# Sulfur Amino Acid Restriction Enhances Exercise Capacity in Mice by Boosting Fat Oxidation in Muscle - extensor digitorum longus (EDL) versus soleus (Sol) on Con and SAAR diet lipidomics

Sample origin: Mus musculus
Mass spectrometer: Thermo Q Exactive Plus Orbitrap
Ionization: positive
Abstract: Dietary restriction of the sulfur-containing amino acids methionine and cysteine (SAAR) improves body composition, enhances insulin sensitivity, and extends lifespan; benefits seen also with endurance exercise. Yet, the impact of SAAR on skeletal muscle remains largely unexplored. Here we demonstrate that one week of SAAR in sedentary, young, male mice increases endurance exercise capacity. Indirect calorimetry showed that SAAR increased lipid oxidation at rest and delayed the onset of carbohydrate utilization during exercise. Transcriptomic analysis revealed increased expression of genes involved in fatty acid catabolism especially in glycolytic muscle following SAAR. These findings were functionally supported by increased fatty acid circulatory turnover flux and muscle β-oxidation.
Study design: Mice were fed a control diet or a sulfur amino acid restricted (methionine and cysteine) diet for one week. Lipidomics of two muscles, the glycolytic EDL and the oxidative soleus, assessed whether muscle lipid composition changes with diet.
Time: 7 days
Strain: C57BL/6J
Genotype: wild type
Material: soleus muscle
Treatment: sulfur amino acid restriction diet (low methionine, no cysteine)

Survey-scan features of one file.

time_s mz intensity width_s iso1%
970 419.225 7.9e4 14 -
970 259.169 7.5e4 6 -
971 734.774 1.0e5 6 -
971 547.288 7.5e4 14 -
973 711.380 2.8e5 14 -
973 742.619 1.7e5 17 53
973 686.571 1.0e5 8 -
973 679.635 9.1e4 11 -
973 731.656 8.2e4 32 -
974 739.702 1.9e5 218 -
974 453.224 7.3e4 18 -
976 788.751 2.9e5 36 -
976 698.255 2.6e5 10 53
976 743.676 2.3e5 220 -
976 691.610 2.3e5 10 -
976 520.472 2.2e5 8 -
976 727.682 2.1e5 10 -
976 751.682 1.9e5 11 59
976 816.718 1.8e5 35 -
976 614.572 1.5e5 6 -
976 594.582 1.2e5 6 -
976 989.861 1.1e5 8 -
976 414.269 1.0e5 41 -
977 714.685 4.8e5 14 46
977 655.483 4.6e5 8 50
977 386.341 2.7e5 14 31
977 984.905 2.1e5 11 79
977 788.641 1.5e5 11 -
977 624.555 1.4e5 13 -
977 765.697 1.4e5 11 -
977 569.514 1.1e5 8 -
977 729.686 1.0e5 8 -
977 799.694 8.2e4 25 -
977 716.664 7.2e4 7 -
978 591.495 5.7e5 11 30
978 965.864 4.1e5 17 69
978 761.589 2.3e5 11 52
978 600.520 1.8e5 15 -
978 642.528 1.4e5 25 -
978 507.513 1.4e5 35 -
978 757.702 1.2e5 167 -
978 524.539 1.1e5 8 -
978 304.299 8.6e4 18 -
980 756.634 4.5e5 13 50
980 593.467 2.4e5 10 41
980 555.422 1.0e5 22 -
980 817.722 9.8e4 27 -
980 284.294 8.9e4 46 -
980 585.240 8.4e4 27 -
980 516.208 8.2e4 53 -
980 719.620 7.5e4 13 -
981 738.623 2.1e5 15 45
981 552.484 7.5e4 10 -
983 313.273 6.5e5 20 22
983 486.394 3.1e5 10 -
983 419.315 1.4e5 193 -
983 831.774 1.1e5 30 -
983 676.550 9.9e4 10 -
984 735.437 6.7e5 11 31
984 339.289 4.7e5 18 25
984 640.587 2.8e5 10 -
984 694.634 2.8e5 11 56
984 595.529 2.4e5 11 -
984 888.302 1.3e5 8 77
984 897.266 1.3e5 7 -
984 911.282 1.2e5 6 -
985 768.681 1.3e5 95 -
985 898.267 1.2e5 7 -
987 626.535 5.2e5 10 47
987 782.649 1.4e5 11 -
987 647.643 8.0e4 13 -
988 521.529 1.7e5 25 -
988 564.498 1.4e5 13 -
988 538.555 9.5e4 21 -
988 365.302 8.7e4 58 -
990 837.680 3.2e5 10 47
990 572.449 2.2e5 25 38
990 555.889 1.6e5 136 -
990 627.451 1.5e5 7 -
990 878.889 1.3e5 48 -
990 531.271 9.8e4 98 -
990 812.707 8.8e4 10 -
990 642.342 8.0e4 15 -
990 696.650 6.8e4 14 -
991 792.628 3.2e5 10 59
992 646.613 2.1e5 10 62
992 621.544 1.3e5 6 -
992 726.021 9.7e4 8 -
994 643.527 6.1e5 13 42
994 764.639 3.9e5 13 45
994 712.609 1.5e5 27 55
994 767.441 1.2e5 11 -
994 451.302 1.1e5 153 -
994 664.644 1.1e5 45 -
994 352.320 9.6e4 31 -
994 879.892 8.5e4 21 -
994 679.634 8.0e4 24 -
995 686.571 6.8e5 8 47
995 702.647 5.1e5 21 -
995 603.535 3.0e5 14 47
995 720.649 1.6e5 14 49
995 746.326 1.5e5 10 -
995 739.412 1.2e5 13 -
995 795.473 1.0e5 10 -
995 724.775 1.0e5 6 -
995 808.666 9.3e4 8 -
995 701.026 8.9e4 81 -
995 671.329 8.5e4 10 -
995 849.671 8.2e4 18 -
995 706.777 8.2e4 10 -
995 755.435 8.0e4 10 -
995 700.671 7.5e4 10 -
995 640.534 7.4e4 6 -
995 596.597 6.8e4 13 -
997 694.718 6.4e5 13 55
997 600.556 1.7e5 25 -
997 692.703 1.2e5 11 -
997 590.493 1.1e5 29 -
997 722.629 1.1e5 7 -
998 667.527 2.7e5 10 49
998 565.519 1.2e5 27 -
998 658.510 9.8e4 126 -
998 710.714 8.4e4 10 -
998 259.282 7.3e4 10 -
999 615.580 1.3e5 6 -
999 656.543 1.3e5 42 -
999 564.429 1.1e5 160 -
999 732.688 1.0e5 79 -
999 689.018 8.3e4 7 -
1001 508.545 4.8e5 8 36
1001 490.315 6.8e4 6 -
1002 692.014 8.0e4 37 -
1004 984.905 4.5e5 11 63
1004 790.654 3.8e5 13 56
1004 772.273 2.6e5 10 61
1004 719.515 2.0e5 10 42
1004 806.621 1.7e5 15 59
1004 809.584 1.7e5 8 -
1004 626.571 1.6e5 15 -
1004 989.861 1.4e5 13 -
1004 692.654 1.0e5 8 -
1004 812.696 1.0e5 6 -
1004 817.722 9.2e4 14 -
1004 820.636 8.9e4 7 -
1004 440.358 8.7e4 8 -
1004 675.677 7.8e4 35 -
1004 776.783 7.2e4 7 -
1005 677.691 1.8e5 11 46
1005 896.688 1.5e5 7 75
1005 507.513 1.3e5 8 -
1005 388.253 9.0e4 29 -
1005 261.130 7.3e4 13 -
1005 709.581 7.3e4 11 -
1006 971.286 1.5e5 7 78
1006 962.322 1.1e5 6 -
1006 717.784 1.1e5 35 -
1006 963.323 1.1e5 6 -
1008 735.814 3.2e5 49 -
1008 974.947 2.4e5 43 -
1008 784.313 9.1e4 7 -
1008 829.716 8.7e4 8 -
1008 311.313 8.6e4 46 -
1009 685.209 6.3e5 14 41
1009 995.911 1.4e5 14 82
1009 748.644 1.1e5 11 -
1009 468.111 1.0e5 7 -
1009 948.932 9.5e4 8 -
1009 664.551 9.3e4 7 -
1009 834.826 8.8e4 8 -
1009 746.510 7.1e4 15 -
1011 770.649 8.1e4 7 -
1012 734.810 5.9e5 49 -
1012 664.587 2.8e5 15 -
1012 740.639 2.7e5 11 -
1012 706.742 1.8e5 13 56
1013 714.686 6.8e5 14 53
1013 784.763 5.9e5 10 57
1013 697.660 4.5e5 11 53
1013 798.781 3.4e5 11 55
1013 790.704 2.0e5 112 58
1013 529.461 1.3e5 8 -
1013 283.282 6.8e4 10 -
1015 739.412 3.4e5 13 36
1015 255.210 1.4e5 18 -
1015 540.535 8.4e4 20 -
1016 622.613 4.7e5 8 41
1016 604.602 1.6e5 8 -
1016 691.978 7.2e4 11 -
1018 785.668 1.2e5 8 -
1018 789.621 9.6e4 7 -
1018 698.631 9.4e4 7 -
1018 792.735 8.4e4 14 -
1018 304.299 7.7e4 21 -
1018 715.662 7.6e4 20 -
1019 690.566 5.3e5 14 40
1019 766.655 5.0e5 13 44
1019 313.273 2.4e5 17 -
1019 975.950 1.7e5 41 -
1019 739.574 9.1e4 25 -
1019 490.228 8.7e4 62 -
